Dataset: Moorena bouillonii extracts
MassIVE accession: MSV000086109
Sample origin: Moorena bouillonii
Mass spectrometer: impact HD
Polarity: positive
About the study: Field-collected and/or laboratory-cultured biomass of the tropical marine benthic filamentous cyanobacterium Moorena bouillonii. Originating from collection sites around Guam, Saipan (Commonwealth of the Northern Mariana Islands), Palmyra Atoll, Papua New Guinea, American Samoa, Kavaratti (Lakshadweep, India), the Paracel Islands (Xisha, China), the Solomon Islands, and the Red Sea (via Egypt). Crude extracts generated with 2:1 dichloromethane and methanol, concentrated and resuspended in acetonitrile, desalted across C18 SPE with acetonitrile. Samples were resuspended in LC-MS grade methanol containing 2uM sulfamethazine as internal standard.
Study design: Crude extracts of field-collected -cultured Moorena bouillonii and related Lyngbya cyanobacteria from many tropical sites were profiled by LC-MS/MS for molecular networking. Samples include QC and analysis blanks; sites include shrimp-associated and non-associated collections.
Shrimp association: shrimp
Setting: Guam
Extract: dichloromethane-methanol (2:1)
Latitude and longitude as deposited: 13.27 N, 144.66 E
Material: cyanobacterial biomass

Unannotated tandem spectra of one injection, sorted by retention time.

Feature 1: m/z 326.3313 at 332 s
strong (>30%): 256.249 326.331
medium (5-30%): 257.251
weak (<5%): 88.045 102.061 116.080 144.116 158.131

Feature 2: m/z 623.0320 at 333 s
strong (>30%): 477.986 540.004 623.032
medium (5-30%): 289.930 331.944 351.951 393.964 413.971 415.965 455.982 475.989 541.006 558.015
weak (<5%): 125.966 269.923 290.914 329.949 353.947 373.957 395.959 457.978

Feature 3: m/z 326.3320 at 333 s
strong (>30%): 256.250 326.332
medium (5-30%): 257.253
weak (<5%): 88.045 102.063 158.131

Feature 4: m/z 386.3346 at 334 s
strong (>30%): 105.041 386.334
medium (5-30%): 106.045 122.070 304.251
weak (<5%): 83.054 95.056 109.074 123.090 135.095 148.052 149.109 163.127 177.145 189.143 190.103 204.120 259.230 305.255

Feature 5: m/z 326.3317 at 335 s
strong (>30%): 256.249 326.332
medium (5-30%): 257.253
weak (<5%): 88.045 102.063 158.132

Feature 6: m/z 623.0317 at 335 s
strong (>30%): 477.985 540.004 623.031
medium (5-30%): 331.944 351.950 393.963 413.970 415.966 455.983 457.978 475.990 541.005 558.015 620.099 621.096
weak (<5%): 289.931 353.946

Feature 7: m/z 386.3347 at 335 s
strong (>30%): 105.041 386.334
medium (5-30%): 122.071 304.252
weak (<5%): 83.053 93.041 97.072 103.026 106.045 107.056 109.073 121.074 123.092 135.093 148.052 149.109 163.126 177.144 204.120 259.231 305.257

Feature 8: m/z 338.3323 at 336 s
strong (>30%): 256.249
medium (5-30%): 257.253 338.332

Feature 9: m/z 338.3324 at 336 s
strong (>30%): 256.249
medium (5-30%): 257.253 338.332

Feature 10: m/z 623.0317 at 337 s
strong (>30%): 477.985 540.004 623.031
medium (5-30%): 289.931 331.944 351.951 393.964 413.970 415.967 455.983 475.989 541.008 558.015
weak (<5%): 457.980

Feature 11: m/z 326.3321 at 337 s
strong (>30%): 256.249 326.332
medium (5-30%): 257.253
weak (<5%): 88.045 102.063 130.097 158.132 172.149

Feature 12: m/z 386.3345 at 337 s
strong (>30%): 105.042 386.335
medium (5-30%): 122.070 304.252
weak (<5%): 79.023 81.037 95.055 97.071 103.024 106.045 109.074 123.091 135.093 147.094 148.053 149.108 163.125 177.144 189.144 225.027 232.152 256.247 259.225 305.257

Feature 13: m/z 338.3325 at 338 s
strong (>30%): 256.249
medium (5-30%): 257.253 338.332
weak (<5%): 88.045

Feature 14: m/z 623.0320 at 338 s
strong (>30%): 477.985 540.004 623.032
medium (5-30%): 289.931 331.943 351.951 393.963 413.971 415.966 455.982 457.978 475.990 541.007 558.015
weak (<5%): 269.924 287.935 353.949 395.961 478.985

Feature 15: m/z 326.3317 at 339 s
strong (>30%): 256.249 326.332
medium (5-30%): 257.252
weak (<5%): 88.044 102.062 116.080 158.132

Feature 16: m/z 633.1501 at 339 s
strong (>30%): 633.150
medium (5-30%): 223.047 225.043 284.997 286.995 299.049 300.050 301.047 355.059 356.061 357.058 358.059
weak (<5%): 73.015 207.015 224.046 226.027 227.024 266.988 281.037 283.036 285.999 302.045 341.018 359.020 359.054 360.018 361.019 362.021 371.097 372.094 373.088 431.080 630.482 630.544 631.475 631.552

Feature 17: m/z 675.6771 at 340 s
strong (>30%): 338.332
medium (5-30%): 256.250 339.336 673.300
weak (<5%): 257.252

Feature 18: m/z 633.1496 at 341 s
strong (>30%): 633.150
medium (5-30%): 223.047 225.040 284.998 299.049 300.051 355.061 356.061 357.058 358.059
weak (<5%): 73.014 165.107 167.035 224.048 226.027 227.022 268.984 283.035 285.997 286.997 297.068 301.050 302.050 343.009 359.018 359.058 360.017 361.020 362.019 371.093 372.092 373.091 431.082 630.545 631.465 631.495

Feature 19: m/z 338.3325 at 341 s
strong (>30%): 256.249
medium (5-30%): 257.253 338.332
weak (<5%): 88.045 102.063

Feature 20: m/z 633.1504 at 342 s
strong (>30%): 633.149
medium (5-30%): 223.046 225.042 284.997 286.993 299.053 300.051 355.062 356.059 357.059 630.546 631.468
weak (<5%): 105.042 117.044 155.063 165.106 224.046 226.026 227.024 268.987 285.999 297.068 301.048 358.060 359.026 360.025 361.019 371.088 373.084 431.081 545.454 573.287 630.447 631.378 631.422 631.545

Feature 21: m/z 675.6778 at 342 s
strong (>30%): 338.332 673.301
medium (5-30%): 256.250 339.336 537.225 538.227 555.234 581.215 613.274 631.254 641.271
weak (<5%): 571.230 582.218 587.264 614.284 642.280

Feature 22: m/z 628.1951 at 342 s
strong (>30%): 223.047 284.997 299.051 355.061 356.061
medium (5-30%): 73.015 91.026 117.043 161.111 167.037 207.014 224.047 225.027 266.985 281.037 282.038 285.997 297.074 300.052 301.049 341.010 357.057 359.022 360.021 371.090 625.035 626.490 626.547
weak (<5%): 121.075 157.079 165.104 226.030 303.011 372.100 429.083 430.079

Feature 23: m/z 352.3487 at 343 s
strong (>30%): 268.250 352.348
medium (5-30%): 71.053 83.054 88.045 88.081 95.057 135.091 142.100 156.116 170.132 184.151 198.166 199.947 212.182 240.219 269.254 282.271 350.332
weak (<5%): 85.071 93.041 97.074 100.044 147.095 149.110 226.200 293.122 296.283 310.335 350.179

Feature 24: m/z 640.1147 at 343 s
strong (>30%): 259.955 386.866 403.894
medium (5-30%): 260.958 387.870 637.507 640.111
weak (<5%): 105.043 135.092 237.207 244.933 404.894 471.922 637.393 637.445 638.292 638.393 638.472 638.530

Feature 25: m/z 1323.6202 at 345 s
strong (>30%): 673.301 674.304
medium (5-30%): 675.308

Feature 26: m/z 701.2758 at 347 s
strong (>30%): 623.242 683.266 684.268 685.265
medium (5-30%): 338.333 364.347 581.193 609.188 624.248 625.238 626.236 633.227 641.220 651.240 652.238 653.234 686.266 699.532 701.274
weak (<5%): 523.187 535.187 536.187 551.181 582.201 583.195 635.219 642.220 643.215 647.289 654.245 665.255 687.262

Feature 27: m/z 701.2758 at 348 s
strong (>30%): 623.242 683.264 684.269 685.264
medium (5-30%): 338.332 364.350 365.355 581.193 583.191 624.243 625.240 633.228 641.210 651.236 652.246 653.227 686.262 699.536 701.272
weak (<5%): 523.188 535.184 565.201 582.200 584.194 591.178 609.192 626.241 642.220 665.250 666.259 698.520 698.574 699.455

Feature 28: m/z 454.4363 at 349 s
strong (>30%): 454.436
weak (<5%): 96.051 105.042 107.057 109.070 115.025 121.072 152.122 166.138 178.139 179.143 253.184 336.279 413.261 414.259 452.418

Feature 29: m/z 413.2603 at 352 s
strong (>30%): 105.042 301.130 308.285 413.259
medium (5-30%): 111.089 124.056 159.091 167.972 183.098 188.994 282.272 309.281

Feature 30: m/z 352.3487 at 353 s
strong (>30%): 270.266
medium (5-30%): 271.269 352.348

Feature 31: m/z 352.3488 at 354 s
strong (>30%): 270.266
medium (5-30%): 271.269 352.349

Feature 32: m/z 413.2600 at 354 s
strong (>30%): 105.041 301.130 308.285 413.259
medium (5-30%): 109.072 117.046 124.051 170.984 172.100 173.113 188.126 188.998 202.109 270.267 320.285 384.352

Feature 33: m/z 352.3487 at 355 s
strong (>30%): 270.266
medium (5-30%): 271.269 352.348

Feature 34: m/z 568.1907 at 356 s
strong (>30%): 223.046 237.064 284.996 299.050 355.061
medium (5-30%): 105.041 119.059 133.076 147.044 149.021 167.034 207.014 224.048 225.027 226.028 238.065 239.062 266.987 281.038 282.039 283.029 285.998 297.070 300.051 301.048 341.006 344.966 356.061 357.058 359.020 360.022 371.093 415.029 565.244 565.391 565.476

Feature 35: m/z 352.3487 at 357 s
strong (>30%): 270.266
medium (5-30%): 271.269 352.349

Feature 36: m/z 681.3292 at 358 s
strong (>30%): 594.319 595.321 681.327
medium (5-30%): 479.241 535.302 551.257 552.272 579.292 589.277 593.311 596.321 621.305 622.310 644.406 649.304 650.304 678.549 679.355 679.508 679.554
weak (<5%): 248.114 480.242 547.231 562.286 590.286 607.254 647.323 663.317 664.316

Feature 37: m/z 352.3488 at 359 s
strong (>30%): 270.266
medium (5-30%): 271.269 352.348

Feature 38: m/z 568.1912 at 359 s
strong (>30%): 223.046 237.064 281.037 299.050 355.060
medium (5-30%): 73.014 105.041 119.059 133.076 145.077 147.094 167.036 173.112 187.126 197.113 224.048 225.027 238.064 239.065 266.983 282.040 284.997 286.000 300.053 301.048 344.968 356.062 357.058 359.020 360.017 415.032 479.365 565.247 565.388 565.480 566.477

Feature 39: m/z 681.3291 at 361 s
strong (>30%): 594.319 595.320 681.328
medium (5-30%): 479.244 480.244 537.245 551.256 552.272 589.283 593.317 596.322 621.308 622.314 644.408 645.410 649.304 650.304 678.543 679.345 679.456 679.547
weak (<5%): 117.043 159.090 355.082 405.121 535.305 579.256 579.289 580.297 601.313 607.264 646.404 663.328 678.412

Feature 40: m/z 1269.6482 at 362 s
strong (>30%): 635.323 636.326
medium (5-30%): 637.331
